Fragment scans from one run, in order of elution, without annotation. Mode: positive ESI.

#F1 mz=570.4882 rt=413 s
major, >40%: [553.431 / 554.436]
moderate, 10-40%: [133.087 / 315.288 / 371.227 / 372.228]
minor, <10%: [117.090 / 141.164 / 160.119 / 161.137 / 162.992 / 177.111 / 183.214 / 205.153 / 218.020 / 221.134 / 227.235 / 233.106 / 271.262 / 272.252 / 316.699 / 327.199 / 327.953 / 337.213 / 353.232 / 359.316 / 364.300 / 399.301 / 407.238 / 465.370 / 466.396 / 487.079 / 509.414 / 537.504 / 555.432 / 556.446]

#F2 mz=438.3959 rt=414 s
major, >40%: [239.148 / 421.350]
moderate, 10-40%: [133.085 / 177.110 / 240.151 / 422.363]
minor, <10%: [143.068 / 183.212 / 195.127 / 225.149 / 227.197 / 306.118 / 353.168 / 357.122 / 357.167 / 377.312 / 378.159 / 396.179 / 400.206 / 419.364]

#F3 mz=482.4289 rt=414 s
major, >40%: [283.175 / 465.380]
moderate, 10-40%: [133.086 / 177.114 / 183.207 / 315.287 / 399.308 / 466.380]
minor, <10%: [113.136 / 134.091 / 141.113 / 147.116 / 179.175 / 180.124 / 195.124 / 205.155 / 214.914 / 217.099 / 221.138 / 226.862 / 239.146 / 240.149 / 263.121 / 271.264 / 284.180 / 311.249 / 359.210 / 377.322 / 384.184 / 400.300 / 401.325 / 402.306 / 411.175 / 421.189 / 439.179 / 451.189]

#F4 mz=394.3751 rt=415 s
major, >40%: [195.122 / 377.323]
moderate, 10-40%: [133.085 / 196.124 / 378.335]
minor, <10%: [155.994 / 175.092 / 177.114 / 183.208 / 251.167 / 271.269 / 353.177 / 379.331]

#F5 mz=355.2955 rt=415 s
major, >40%: [97.101 / 111.058 / 113.135 / 119.052 / 127.148 / 129.986 / 155.178 / 245.225 / 271.141 / 314.296 / 331.301 / 353.176]

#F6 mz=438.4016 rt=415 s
major, >40%: [239.149 / 421.350]
moderate, 10-40%: [133.085 / 240.151 / 422.353]
minor, <10%: [133.108 / 134.103 / 141.116 / 151.095 / 177.112 / 183.211 / 189.041 / 195.119 / 196.124 / 201.112 / 221.141 / 241.148 / 269.187 / 271.263 / 315.292 / 353.210 / 377.165 / 389.214 / 421.407 / 423.365]

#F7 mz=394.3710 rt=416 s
major, >40%: [195.123 / 377.325]
moderate, 10-40%: [133.085 / 378.325]
minor, <10%: [118.954 / 134.087 / 137.027 / 141.158 / 151.092 / 163.108 / 177.112 / 183.211 / 196.126 / 227.233 / 232.078 / 271.270 / 282.881 / 331.201 / 350.300 / 353.169 / 379.283 / 379.343]

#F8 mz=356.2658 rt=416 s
major, >40%: [197.231 / 259.265 / 276.289 / 283.871 / 314.319 / 331.304]
moderate, 10-40%: [110.011 / 121.100 / 296.279 / 313.304 / 332.305 / 341.303 / 354.175]

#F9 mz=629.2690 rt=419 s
major, >40%: [177.116 / 191.054 / 192.996 / 271.154 / 337.108 / 406.175 / 415.244 / 425.332 / 433.502 / 453.335 / 476.457 / 529.353 / 558.135 / 564.853 / 613.406]

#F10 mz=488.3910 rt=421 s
major, >40%: [133.095 / 219.131 / 317.814 / 338.038 / 382.120 / 386.126 / 435.213 / 453.333 / 465.172]

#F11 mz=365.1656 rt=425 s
major, >40%: [121.030 / 266.178 / 351.233]

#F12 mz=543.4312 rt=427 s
major, >40%: [534.885 / 535.386 / 536.388]
moderate, 10-40%: [106.070 / 117.090 / 125.096 / 155.097 / 177.113 / 221.137 / 255.207 / 261.187 / 265.157 / 269.324 / 274.188 / 350.268 / 365.205 / 366.249 / 369.296 / 398.272 / 418.297 / 437.273 / 439.242 / 465.284 / 465.413 / 482.338 / 489.486 / 493.372 / 494.836 / 496.762 / 500.705 / 510.005 / 525.372 / 528.388 / 535.889 / 537.356 / 540.890]

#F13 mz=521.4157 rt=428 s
major, >40%: [131.084 / 133.085 / 175.972 / 177.108 / 221.137 / 227.177 / 241.264 / 258.172 / 280.852 / 285.280 / 287.693 / 295.689 / 328.256 / 392.186 / 392.820 / 417.248 / 421.238 / 427.866 / 470.345 / 472.829 / 475.812 / 483.960 / 489.803 / 490.877 / 504.882 / 507.378 / 512.878 / 513.371 / 513.874 / 514.380 / 515.351 / 515.857 / 516.356 / 519.786]
moderate, 10-40%: [291.157 / 418.281]

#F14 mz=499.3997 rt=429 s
major, >40%: [490.858 / 493.333 / 493.836]
moderate, 10-40%: [102.067 / 152.007 / 253.235 / 274.188 / 306.247 / 328.255 / 360.243 / 384.233 / 412.813 / 421.189 / 422.222 / 428.218 / 448.339 / 450.819 / 453.291 / 453.794 / 479.796 / 482.345 / 491.360 / 491.864 / 492.354 / 494.850 / 497.350]
minor, <10%: [131.086 / 133.084 / 195.896 / 232.127 / 349.082 / 352.243 / 395.243 / 481.348 / 492.861 / 496.432]

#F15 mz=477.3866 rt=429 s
major, >40%: [468.841 / 469.338]
moderate, 10-40%: [420.275 / 460.847 / 469.843 / 471.322 / 471.828]
minor, <10%: [111.075 / 129.099 / 133.085 / 199.132 / 221.135 / 232.127 / 276.150 / 285.275 / 325.269 / 332.181 / 343.304 / 359.238 / 370.737 / 375.195 / 375.268 / 385.247 / 387.788 / 397.297 / 404.278 / 417.817 / 421.190 / 447.312 / 457.169 / 470.341 / 472.324]

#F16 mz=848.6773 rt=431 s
major, >40%: [133.088 / 771.470 / 831.600 / 832.613]
moderate, 10-40%: [131.068 / 169.073 / 177.110 / 199.118 / 221.144 / 241.260 / 245.936 / 265.161 / 285.280 / 309.190 / 365.135 / 406.231 / 427.209 / 484.209 / 488.014 / 507.275 / 614.847 / 752.520 / 833.603]

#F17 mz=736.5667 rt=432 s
major, >40%: [179.005 / 241.155 / 291.207 / 295.946 / 367.186 / 373.238 / 480.314 / 489.328 / 495.858 / 505.344 / 594.689 / 595.737 / 607.376 / 683.388]

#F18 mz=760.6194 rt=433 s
major, >40%: [121.071 / 177.112 / 221.141 / 285.286 / 309.186 / 743.553 / 744.562]
moderate, 10-40%: [133.085 / 175.100 / 207.025 / 212.093 / 219.119 / 222.143 / 233.176 / 253.105 / 265.162 / 327.178 / 329.310 / 330.299 / 337.107 / 360.228 / 371.205 / 421.168 / 429.216 / 460.028 / 471.225 / 485.293 / 486.267 / 506.429 / 547.326 / 661.099 / 707.443 / 745.578 / 758.423]

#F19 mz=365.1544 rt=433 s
major, >40%: [125.130 / 142.938 / 230.950 / 238.906 / 243.097 / 329.294 / 363.182]

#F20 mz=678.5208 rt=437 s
major, >40%: [286.020 / 287.184 / 337.106 / 365.130 / 372.218 / 378.228 / 543.855 / 657.498 / 675.528]
moderate, 10-40%: [107.966 / 184.889 / 217.862 / 221.140 / 329.211 / 339.184 / 360.176 / 366.137 / 386.259 / 674.536]

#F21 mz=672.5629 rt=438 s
major, >40%: [133.087 / 655.498 / 656.500]
moderate, 10-40%: [111.071 / 161.010 / 177.114 / 252.176 / 253.036 / 265.159 / 271.207 / 277.930 / 285.280 / 287.184 / 329.305 / 338.104 / 363.045 / 426.333 / 459.279 / 479.387 / 566.972 / 619.346 / 657.507]

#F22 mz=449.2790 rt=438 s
major, >40%: [369.297]
moderate, 10-40%: [133.083 / 239.147 / 337.107 / 370.300 / 407.338]
minor, <10%: [357.006 / 371.307 / 395.828 / 433.211 / 435.364 / 447.344]

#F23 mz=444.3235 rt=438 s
major, >40%: [347.316]
moderate, 10-40%: [151.097 / 285.280 / 348.317 / 364.352 / 379.188]
minor, <10%: [133.088 / 152.101 / 156.892 / 204.933 / 213.909 / 283.239 / 318.673 / 337.103 / 349.319 / 350.246 / 375.249]

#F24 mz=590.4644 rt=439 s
major, >40%: [109.103 / 187.978 / 239.149 / 274.198 / 283.721 / 319.188 / 365.143 / 369.296 / 425.299 / 459.785 / 510.223 / 553.303 / 570.455 / 587.323 / 587.371 / 588.488]

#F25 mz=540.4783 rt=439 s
major, >40%: [523.419]
moderate, 10-40%: [133.083 / 177.111 / 178.116 / 221.138 / 241.250 / 265.165 / 285.281 / 327.202 / 329.314 / 435.365 / 524.427 / 525.427]
minor, <10%: [89.060 / 101.061 / 111.115 / 134.088 / 160.975 / 170.994 / 239.146 / 242.942 / 243.135 / 275.173 / 283.175 / 283.261 / 286.285 / 329.200 / 450.817 / 479.387 / 483.186 / 497.378 / 503.373 / 508.005 / 523.356 / 532.362 / 538.401]

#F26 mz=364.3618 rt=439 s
major, >40%: [133.087 / 151.095 / 158.966 / 203.069 / 223.167 / 232.073 / 233.079 / 243.098 / 244.099 / 250.088 / 256.874 / 319.266 / 347.318]

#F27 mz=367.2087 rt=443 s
major, >40%: [365.137]
minor, <10%: [133.087 / 142.940 / 151.092 / 167.001 / 275.223 / 285.280 / 315.056 / 328.130 / 365.018 / 365.196]

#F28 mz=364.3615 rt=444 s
major, >40%: [151.096 / 347.313]
moderate, 10-40%: [107.069 / 109.070 / 111.121 / 127.148 / 133.086 / 135.091 / 141.161 / 152.098 / 153.095 / 281.108 / 286.279 / 348.316]
minor, <10%: [197.230]

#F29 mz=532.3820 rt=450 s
major, >40%: [435.368]
moderate, 10-40%: [436.364 / 452.393 / 453.401]
minor, <10%: [103.075 / 111.117 / 133.082 / 177.117 / 221.146 / 239.151 / 285.277 / 329.304 / 330.316 / 394.891 / 437.377 / 437.780 / 438.388 / 448.785 / 454.401 / 471.191 / 490.023 / 525.841]

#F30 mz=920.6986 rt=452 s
major, >40%: [321.929 / 565.964 / 677.974 / 789.990]
moderate, 10-40%: [95.010 / 135.121 / 166.029 / 194.949 / 212.916 / 246.929 / 247.932 / 250.916 / 256.963 / 259.929 / 266.938 / 319.937 / 320.924 / 324.929 / 341.932 / 355.966 / 403.954 / 413.921 / 431.949 / 433.945 / 451.959 / 453.957 / 454.948 / 525.953 / 545.946 / 545.982 / 563.986 / 566.961 / 657.977 / 678.975 / 769.989 / 790.992]

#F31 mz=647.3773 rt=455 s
major, >40%: [133.090 / 134.089 / 151.034 / 214.122 / 228.137 / 234.076 / 243.121 / 254.192 / 283.119 / 287.147 / 325.140 / 331.180 / 337.109 / 371.226 / 372.885 / 447.249 / 527.390 / 567.455 / 568.463 / 569.480 / 583.783 / 593.430 / 602.868 / 627.114 / 629.442]
moderate, 10-40%: [289.233 / 291.052 / 347.251 / 365.133 / 376.873 / 480.990 / 508.090 / 523.416 / 528.396 / 529.407 / 543.391]

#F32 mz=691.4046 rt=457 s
major, >40%: [309.125 / 571.412 / 611.476]
moderate, 10-40%: [102.069 / 125.059 / 133.085 / 142.936 / 199.098 / 205.150 / 212.128 / 236.200 / 323.153 / 337.105 / 401.768 / 425.304 / 429.290 / 568.460 / 572.410 / 573.421 / 587.423 / 588.408 / 589.428 / 590.410 / 590.446 / 591.428 / 660.123 / 677.538 / 681.498 / 688.647]

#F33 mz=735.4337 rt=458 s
major, >40%: [615.447 / 616.445]
moderate, 10-40%: [107.968 / 115.113 / 161.111 / 175.130 / 195.065 / 232.184 / 233.175 / 239.086 / 243.123 / 261.994 / 287.143 / 289.236 / 291.180 / 291.218 / 346.047 / 347.231 / 349.261 / 393.222 / 416.242 / 419.224 / 427.031 / 474.056 / 617.450 / 631.449 / 633.447 / 634.472 / 635.461 / 636.485 / 637.447 / 655.425 / 655.500 / 673.363]

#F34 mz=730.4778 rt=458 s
major, >40%: [633.453 / 634.454]
moderate, 10-40%: [615.442]
minor, <10%: [100.991 / 141.925 / 173.151 / 251.075 / 265.102 / 385.099 / 492.314 / 504.266 / 571.403 / 601.740 / 603.448 / 616.445 / 623.753 / 629.499 / 630.488 / 633.278 / 635.453 / 636.466 / 726.451 / 727.346 / 727.460]

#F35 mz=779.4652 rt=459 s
major, >40%: [659.471 / 660.475 / 677.487]
moderate, 10-40%: [131.070 / 151.114 / 227.027 / 265.099 / 283.112 / 309.274 / 441.248 / 463.256 / 485.269 / 529.404 / 531.235 / 615.437 / 655.478 / 678.478 / 679.473 / 680.485 / 699.529 / 700.534 / 718.985 / 740.424 / 775.540]

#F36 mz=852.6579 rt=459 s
major, >40%: [290.243 / 760.582 / 848.657 / 850.666]
moderate, 10-40%: [116.116 / 175.103 / 341.215 / 391.300 / 467.182 / 505.348 / 671.178 / 716.029 / 718.511 / 849.184]

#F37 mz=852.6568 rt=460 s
major, >40%: [441.223 / 848.663 / 849.658]
moderate, 10-40%: [105.071 / 231.196 / 232.201 / 251.048 / 331.207 / 443.221 / 446.707 / 476.831 / 522.137 / 601.424 / 760.569 / 850.039 / 850.422]

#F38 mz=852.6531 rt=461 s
major, >40%: [340.290 / 361.264 / 443.239 / 760.588 / 848.659 / 849.654]
moderate, 10-40%: [137.106 / 174.160 / 175.161 / 254.179 / 269.178 / 295.693 / 301.202 / 365.140 / 366.295 / 419.234 / 441.230 / 442.236 / 523.292 / 615.356 / 675.460 / 757.519 / 761.574 / 835.794 / 847.665 / 850.651 / 850.730 / 850.991]

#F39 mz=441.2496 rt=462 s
major, >40%: [115.111 / 151.098 / 152.076 / 156.096 / 183.060 / 211.246 / 225.164 / 225.185 / 265.099 / 269.861 / 297.888 / 339.290 / 341.295 / 359.308 / 361.319 / 439.317]

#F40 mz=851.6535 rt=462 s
major, >40%: [441.228 / 847.657 / 848.654]
moderate, 10-40%: [173.112 / 174.160 / 175.135 / 232.199 / 257.094 / 325.129 / 339.279 / 340.300 / 373.260 / 379.157 / 409.286 / 411.199 / 419.241 / 453.235 / 681.404 / 713.164 / 737.499 / 757.528 / 772.028 / 788.176 / 808.002 / 829.609 / 830.648 / 849.645 / 850.056]

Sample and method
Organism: Homo sapiens
Mass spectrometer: maXis
Material: skin swab
Data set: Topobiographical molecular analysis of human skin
